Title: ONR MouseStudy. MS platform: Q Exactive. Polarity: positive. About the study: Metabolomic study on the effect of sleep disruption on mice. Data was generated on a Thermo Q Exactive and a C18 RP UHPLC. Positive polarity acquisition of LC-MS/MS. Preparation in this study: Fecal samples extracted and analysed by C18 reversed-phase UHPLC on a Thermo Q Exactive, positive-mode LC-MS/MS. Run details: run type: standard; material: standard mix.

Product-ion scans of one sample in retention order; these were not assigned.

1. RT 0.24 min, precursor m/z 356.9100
288.9210, 196; 220.9345, 544; 90.9766, 999

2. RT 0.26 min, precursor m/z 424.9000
288.9213, 339; 221.9376, 28; 220.9345, 662; 158.9635, 20; 90.9766, 999

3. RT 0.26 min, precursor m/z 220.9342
178.1225, 112; 163.0389, 36; 135.0440, 24; 119.0490, 97; 91.0541, 26; 90.9766, 999; 58.0656, 93

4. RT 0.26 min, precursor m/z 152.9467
148.0273, 46; 130.0163, 213; 129.0205, 117; 111.9681, 64; 111.0438, 60; 109.9586, 999; 108.9611, 197; 107.9598, 871; 107.0007, 46; 102.0220, 102; 101.0252, 51; 84.9597, 66; 68.9431, 44; 59.0734, 51

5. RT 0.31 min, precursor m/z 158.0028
146.9611, 24; 128.9506, 41; 125.0024, 999; 111.9683, 22; 106.9919, 480; 97.0076, 350; 84.9598, 34; 79.0214, 63; 78.9972, 82; 55.9349, 33

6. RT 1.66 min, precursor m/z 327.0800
276.2603, 24; 248.1217, 115; 247.1187, 999; 186.9775, 24; 149.0713, 91; 134.0473, 191; 133.0857, 46; 89.0597, 111; 53.9793, 21

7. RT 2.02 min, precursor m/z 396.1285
332.0777, 49; 323.2290, 45; 290.1325, 44; 265.0688, 53; 261.8688, 45; 248.0633, 79; 247.0598, 999; 237.0396, 75; 219.0644, 71; 219.0288, 643; 203.2076, 44; 175.0388, 320; 147.0440, 169; 114.0552, 211

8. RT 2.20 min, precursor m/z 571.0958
302.0750, 140; 301.0722, 999; 293.0132, 162; 146.0688, 35

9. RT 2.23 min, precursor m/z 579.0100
387.4587, 35; 363.0088, 122; 346.0034, 49; 344.9998, 999; 326.9871, 119; 308.9843, 139; 301.0740, 58; 272.0006, 159; 271.0322, 46; 269.9690, 35; 156.0114, 56; 139.1288, 29; 85.9618, 28; 55.0680, 22

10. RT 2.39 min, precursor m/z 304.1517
304.1534, 999; 277.1249, 27; 276.1215, 179; 239.9736, 30; 90.9765, 181; 72.9481, 25

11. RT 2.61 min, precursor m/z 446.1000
446.1047, 999; 325.9373, 15; 287.1328, 27; 286.1299, 142; 285.1229, 23; 269.1281, 82; 255.1440, 36; 254.1406, 217; 253.1326, 110; 225.1377, 36; 162.0916, 25; 152.1069, 28; 135.1040, 28; 122.0965, 15

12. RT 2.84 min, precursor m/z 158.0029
153.9558, 153; 146.9614, 271; 135.9454, 193; 128.9507, 445; 125.9609, 101; 125.0025, 999; 107.9503, 71; 106.9919, 427; 97.0077, 318; 90.9477, 95; 88.9685, 72; 78.9972, 65; 72.9374, 73; 55.9349, 373

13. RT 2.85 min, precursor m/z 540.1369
271.1160, 190; 270.1119, 999; 242.1177, 115; 224.0698, 30; 214.0871, 30; 198.0914, 36; 115.9639, 21

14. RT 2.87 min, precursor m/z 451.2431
351.1269, 180; 350.1235, 999; 333.1151, 156; 332.1122, 877; 290.1018, 24; 272.0919, 25; 194.1174, 52; 74.0966, 53

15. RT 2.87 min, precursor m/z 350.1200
350.1241, 999; 334.9618, 45; 333.1151, 200; 332.1115, 732; 282.9052, 47; 272.0902, 55; 194.1178, 56; 150.8295, 52; 128.1457, 45; 90.9767, 724

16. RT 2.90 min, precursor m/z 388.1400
388.1353, 413; 356.1110, 360; 283.0782, 59; 282.0732, 401; 207.2207, 47; 140.0680, 999; 93.9604, 44; 89.0597, 102; 75.0128, 42; 59.9264, 42

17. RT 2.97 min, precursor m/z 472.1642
472.1644, 999; 444.1687, 166; 286.1301, 67; 269.1289, 54; 254.1396, 177; 253.1341, 190; 226.1462, 72; 225.1388, 167; 149.9744, 44; 105.1057, 39; 65.9054, 38

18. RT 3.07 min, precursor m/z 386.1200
386.1209, 999; 250.9383, 131; 232.9285, 343; 186.9217, 65; 58.9858, 46

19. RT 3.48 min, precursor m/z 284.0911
284.0909, 999; 232.9273, 51; 228.1015, 52; 197.0120, 43; 171.9659, 39; 169.1429, 40; 156.0117, 151; 112.0241, 34; 80.9479, 40; 65.9103, 31; 63.0168, 35; 58.0415, 29

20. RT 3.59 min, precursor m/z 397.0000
397.0027, 245; 268.9975, 39; 267.9937, 644; 236.9091, 27; 221.0295, 65; 220.8754, 28; 220.0273, 794; 208.8679, 30; 206.0475, 62; 205.0354, 132; 204.0322, 999; 180.0323, 49; 169.0627, 51; 130.0171, 54

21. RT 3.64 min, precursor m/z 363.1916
318.1335, 24; 291.1048, 197; 290.1016, 999; 273.0943, 105; 272.0912, 603; 228.1024, 40; 200.1063, 22; 90.9768, 22; 57.0704, 21

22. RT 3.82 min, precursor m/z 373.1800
329.1205, 29; 328.1174, 144; 301.0894, 215; 300.0857, 999; 283.0788, 41; 282.0752, 232

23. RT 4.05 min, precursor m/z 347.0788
347.0782, 850; 302.1018, 93; 275.0742, 99; 274.0706, 999; 257.0619, 61; 256.0607, 448; 220.9355, 80; 90.9765, 188; 80.9480, 667

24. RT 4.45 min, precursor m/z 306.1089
306.1086, 999; 267.8246, 34; 107.9668, 56; 90.9766, 207; 80.9481, 51; 59.0498, 39

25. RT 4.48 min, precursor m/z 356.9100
330.0965, 154; 328.1181, 221; 324.1230, 135; 312.0869, 158; 310.1059, 71; 288.9221, 282; 284.0924, 84; 266.0803, 213; 220.9346, 587; 90.9766, 999; 80.9479, 47

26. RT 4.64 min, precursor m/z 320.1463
320.1445, 464; 284.1992, 64; 247.1152, 132; 246.1118, 999; 218.1184, 322; 216.1023, 555; 189.1151, 76; 90.9765, 103; 80.9479, 129; 56.0436, 44

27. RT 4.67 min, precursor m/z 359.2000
315.1410, 20; 314.1375, 89; 287.1097, 71; 286.1065, 354; 269.0994, 191; 268.0962, 999

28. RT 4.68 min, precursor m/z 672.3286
315.1409, 64; 314.1378, 362; 287.1099, 33; 286.1067, 219; 269.0995, 155; 268.0963, 999

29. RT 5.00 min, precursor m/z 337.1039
337.1039, 999; 80.9479, 7

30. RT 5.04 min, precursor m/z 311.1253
311.1256, 927; 284.0920, 24; 266.0803, 67; 156.0769, 26; 156.0112, 48; 142.9386, 999
